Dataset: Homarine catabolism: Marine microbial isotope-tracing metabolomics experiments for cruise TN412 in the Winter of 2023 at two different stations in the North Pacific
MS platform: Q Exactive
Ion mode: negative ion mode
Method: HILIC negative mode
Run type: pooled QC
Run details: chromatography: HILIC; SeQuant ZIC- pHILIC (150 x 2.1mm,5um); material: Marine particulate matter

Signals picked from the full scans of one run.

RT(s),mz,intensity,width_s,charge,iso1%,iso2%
5,126.030,4.3e5,3,-,-,-
5,100.039,4.0e5,3,-,-,-
5,124.015,3.8e5,4,-,-,-
5,154.061,3.8e5,3,-,-,-
5,165.041,2.7e5,4,-,-,-
5,88.003,2.4e5,4,-,-,-
5,99.008,1.7e5,6,-,-,-
5,112.998,1.7e5,4,-,-,-
5,101.981,1.4e5,4,-,-,-
6,85.999,4.0e5,4,-,-,-
6,98.948,3.0e5,5,-,-,-
6,87.019,2.2e5,4,-,-,-
8,295.405,4.5e5,11,-,-,-
8,760.751,3.1e5,13,-,-,-
8,128.033,2.7e5,5,-,-,-
8,190.943,2.3e5,41,-,-,-
8,81.990,1.9e5,6,-,-,-
9,590.815,4.1e5,7,-,-,-
9,648.119,3.2e5,6,-,-,-
9,378.886,3.1e5,21,-,-,-
9,749.760,2.9e5,13,-,-,-
9,621.817,2.1e5,3,-,-,-
9,123.970,2.1e5,15,-,-,-
9,767.748,1.9e5,6,-,-,-
9,860.047,1.8e5,6,-,-,-
9,769.770,1.2e5,8,-,-,-
9,114.935,1.2e5,12,-,-,-
9,146.072,1.0e5,8,-,-,-
10,686.277,3.8e5,11,2,67,-
10,683.775,3.7e5,6,3,62,-
10,789.405,3.7e5,9,-,-,-
10,739.260,2.9e5,12,2,78,-
10,643.797,2.6e5,14,-,-,-
10,792.242,2.2e5,7,-,-,-
10,537.833,2.1e5,13,-,-,-
10,746.753,1.6e5,6,-,-,-
10,789.739,1.5e5,8,3,80,-
10,716.788,1.5e5,15,-,-,-
10,697.106,1.4e5,10,-,-,-
10,163.963,2.7e5,14,-,-,-
10,825.227,2.3e5,10,-,-,-
10,833.744,1.6e5,6,-,-,-
10,315.402,1.5e5,16,-,-,-
10,61.998,1.3e5,4,-,-,-
10,739.428,9.6e4,13,-,-,-
11,633.295,4.1e5,12,-,-,-
11,580.312,3.9e5,14,-,-,-
11,719.097,3.0e5,6,-,-,-
11,780.760,2.2e5,6,-,-,-
11,356.904,1.8e5,23,-,-,-
11,826.729,1.8e5,10,-,-,-
11,508.837,1.7e5,10,-,-,-
11,661.451,1.4e5,16,-,-,-
12,813.733,2.4e5,12,-,-,-
13,91.021,2.9e5,51,-,-,-
13,568.834,1.4e5,9,-,-,-
13,663.806,1.1e5,14,-,-,-
14,202.952,2.6e5,33,-,-,-
14,117.091,1.6e5,9,-,-,-
14,864.718,1.1e5,17,-,-,-
14,61.027,1.1e5,11,-,-,-
15,336.328,1.3e5,10,-,-,-
16,772.746,1.2e5,8,-,-,-
16,357.386,9.3e4,9,-,-,-
17,402.372,7.9e4,6,-,-,-
17,112.984,6.8e4,11,-,-,-
18,124.001,1.9e5,33,-,-,-
19,145.978,9.4e4,6,-,-,-
21,860.046,1.7e5,8,-,-,-
21,61.027,1.2e5,9,-,-,-
21,107.024,1.2e5,13,-,-,-
21,135.067,7.8e4,10,-,-,-
23,283.265,4.4e5,393,-,-,-
24,185.976,1.4e5,21,-,-,-
24,63.999,1.0e5,6,-,-,-
24,826.730,9.9e4,9,-,-,-
24,527.330,9.2e4,7,-,-,-
25,61.017,4.3e5,12,-,-,-
25,602.302,9.0e4,10,-,-,-
25,676.110,8.5e4,7,-,-,-
25,269.928,8.2e4,9,-,-,-
25,123.928,6.5e4,11,-,-,-
26,131.035,1.3e5,5,-,-,-
26,122.035,1.0e5,19,-,-,-
26,101.988,7.3e4,17,-,-,-
30,336.328,1.1e5,36,-,-,-
30,82.974,6.1e4,10,-,-,-
31,74.993,1.3e5,18,-,-,-
31,171.138,4.8e4,13,-,-,-
32,719.097,9.9e4,8,-,-,-
34,686.778,1.0e5,7,-,-,-
34,739.761,7.7e4,14,-,-,-
34,167.057,7.6e4,7,-,-,-
34,89.023,6.0e4,71,-,-,-
34,212.132,5.4e4,9,-,-,-
35,167.960,7.1e4,23,-,-,-
37,214.081,1.6e5,18,-,-,-
37,63.999,8.9e4,59,-,-,-
37,129.091,6.7e4,13,-,-,-
37,496.337,5.7e4,9,-,-,-
